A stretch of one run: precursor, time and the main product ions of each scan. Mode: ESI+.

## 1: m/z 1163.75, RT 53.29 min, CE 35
1145.450|7
1136.313|93
1000.565|100
849.261|66
773.135|40
770.004|9
711.144|10
557.749|17
400.914|17

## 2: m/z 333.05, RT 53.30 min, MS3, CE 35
318.100|100
303.167|3
288.200|9

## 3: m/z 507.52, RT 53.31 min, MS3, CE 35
492.423|7
478.623|4
463.195|4
448.368|100
447.358|14
435.237|9
417.163|3
384.078|2
285.100|4
181.001|3
165.873|2

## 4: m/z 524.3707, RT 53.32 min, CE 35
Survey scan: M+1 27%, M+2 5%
506.445|100
184.076|13

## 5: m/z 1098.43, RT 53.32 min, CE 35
1069.442|46
1027.924|100
791.454|68
645.353|73
606.618|19
584.798|79
578.466|25
486.760|58

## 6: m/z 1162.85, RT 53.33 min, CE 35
1145.710|30
1144.711|37
1143.434|10
1090.817|14
1064.914|79
986.251|59
954.028|78
939.848|26
911.330|36
855.319|7
798.777|100
777.494|14
749.181|7
722.340|22
584.826|18

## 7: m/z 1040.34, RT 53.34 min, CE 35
1027.116|92
1018.327|100
977.636|27
942.266|11
852.177|4
846.720|21
768.811|14
543.193|21
504.587|15
503.249|12
334.291|28

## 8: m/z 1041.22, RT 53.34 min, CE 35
1029.381|26
1024.966|52
1024.189|25
1007.377|29
997.201|100
994.879|79
888.677|39
871.747|39
871.123|10
869.897|29
815.871|45
726.627|30

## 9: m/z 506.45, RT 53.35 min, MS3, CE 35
447.395|100
361.019|3
311.399|4
162.967|3

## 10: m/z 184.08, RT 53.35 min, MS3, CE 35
125.120|19
85.941|100

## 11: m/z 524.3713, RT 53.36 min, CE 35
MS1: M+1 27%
506.508|100
426.096|2
412.144|2
184.087|6
162.917|4

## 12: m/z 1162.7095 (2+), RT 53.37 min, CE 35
1999.406|33
1995.207|2
1989.843|100
1985.628|2
1982.352|38
1975.023|60
1972.399|5
1953.106|25
1948.119|7
1944.558|3
1939.946|29
1937.378|6
1935.134|4
1933.232|3
1930.358|2
1915.931|75
1901.855|2
1894.173|6
1892.855|6
1841.843|28
1808.281|3
1754.586|7
1356.488|4
1323.309|3
1123.379|5

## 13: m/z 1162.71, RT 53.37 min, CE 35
1145.558|7
1144.876|8
1135.115|100
1119.010|6
1055.794|26
1035.792|18
1028.543|4
1016.426|8
914.027|7
799.807|13
651.493|10
643.257|8

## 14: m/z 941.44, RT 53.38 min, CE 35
928.606|28
913.977|42
842.350|37
813.529|43
701.130|79
692.951|48
688.902|43
683.773|100
668.059|11
636.107|20
583.885|21
500.431|20
322.805|26

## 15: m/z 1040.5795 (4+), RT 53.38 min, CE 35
1999.677|100
1994.255|33
1980.657|17
1976.817|64
1974.835|4
1971.825|34
1970.536|9
1965.110|3
1963.466|39
1956.784|6
1944.207|35
1941.630|2
1939.526|8
1938.181|2
1927.810|16
1922.129|5
1888.392|3
1882.133|6
1873.350|5
1868.812|12
1856.366|45
1828.965|3
1826.300|12
1813.485|7
1750.834|4
1089.984|12
817.308|3
796.470|2

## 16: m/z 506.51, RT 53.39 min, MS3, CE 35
474.336|2
447.400|100
412.361|3
162.946|3

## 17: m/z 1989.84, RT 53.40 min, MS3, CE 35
1986.645|14
1984.529|9
1966.642|5
1962.087|3
1958.711|28
1957.922|15
1952.837|4
1943.442|4
1940.006|5
1938.011|18
1936.012|7
1934.174|10
1922.318|17
1920.352|10
1918.627|26
1911.213|14
1909.377|48
1897.937|28
1885.574|3
1859.360|4
1857.241|5
1855.265|13
1840.546|4
1824.270|13
1803.674|3
1773.806|100
1770.075|3
1758.400|4

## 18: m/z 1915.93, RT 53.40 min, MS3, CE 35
1906.994|21
1905.833|9
1904.610|13
1900.807|59
1900.106|29
1898.456|7
1883.800|28
1879.023|13
1869.184|59
1863.983|100
1858.828|7
1857.044|13
1847.457|8
1840.355|16
1838.988|15
1837.501|8
1832.433|9
1827.039|22
1800.607|25
1797.457|8
1781.223|10
1758.728|18
1702.136|31
1640.376|11
1603.681|12
1580.004|13
1575.407|12
1353.574|8

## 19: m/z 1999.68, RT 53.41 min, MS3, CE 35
1996.197|3
1993.154|44
1992.483|3
1989.987|7
1986.394|37
1985.199|12
1977.160|7
1969.128|11
1967.781|5
1956.228|26
1954.616|6
1953.672|12
1950.054|3
1943.834|100
1924.476|2
1916.710|8
1914.620|29
1913.329|34
1901.442|16
1892.511|3
1877.022|5
1870.096|3
1862.627|4
1857.877|2
1857.161|2
1837.957|59
1816.748|3
1600.248|5

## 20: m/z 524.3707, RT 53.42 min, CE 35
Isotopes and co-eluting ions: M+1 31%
506.462|100
183.950|18

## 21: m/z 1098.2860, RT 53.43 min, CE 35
1084.480|100
1016.110|19
491.769|16

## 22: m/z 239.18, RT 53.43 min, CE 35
222.266|4
221.146|22
210.966|4
203.159|3
198.056|4
196.944|4
193.032|7
181.144|3
153.989|100
151.122|3
133.037|3
111.895|69
85.919|79

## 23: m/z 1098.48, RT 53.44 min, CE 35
1088.641|85
1054.450|85
991.247|55
326.008|100

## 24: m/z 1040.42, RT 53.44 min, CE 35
1030.812|100
1021.938|26
1017.054|66
1004.056|28
996.231|74
986.097|65
875.050|20
721.719|53
568.034|39
454.966|24
385.905|22

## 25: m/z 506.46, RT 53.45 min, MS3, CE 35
447.391|100
311.387|6

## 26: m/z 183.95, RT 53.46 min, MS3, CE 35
124.936|15
85.994|100

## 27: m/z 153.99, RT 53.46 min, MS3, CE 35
111.965|100
83.846|3

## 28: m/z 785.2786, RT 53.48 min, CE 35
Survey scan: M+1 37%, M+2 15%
768.450|3
760.131|3
729.177|7
682.401|2
673.563|3
648.104|2
632.843|2
595.230|3
569.529|3
485.375|4
478.433|100
460.255|7
341.844|3

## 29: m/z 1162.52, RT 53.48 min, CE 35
1149.028|100
1144.887|8
1115.579|16
1034.391|25
977.768|36
904.501|17
811.383|5
762.109|10
684.632|8
562.136|2
499.958|9

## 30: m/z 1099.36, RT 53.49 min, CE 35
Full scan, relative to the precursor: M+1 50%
1082.673|38
1053.305|70
999.844|100
934.418|49
736.300|20
599.866|11

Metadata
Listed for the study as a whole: food metagenome, blank sample
Instrument: LTQ-FT (Thermo Fisher Scientific)
This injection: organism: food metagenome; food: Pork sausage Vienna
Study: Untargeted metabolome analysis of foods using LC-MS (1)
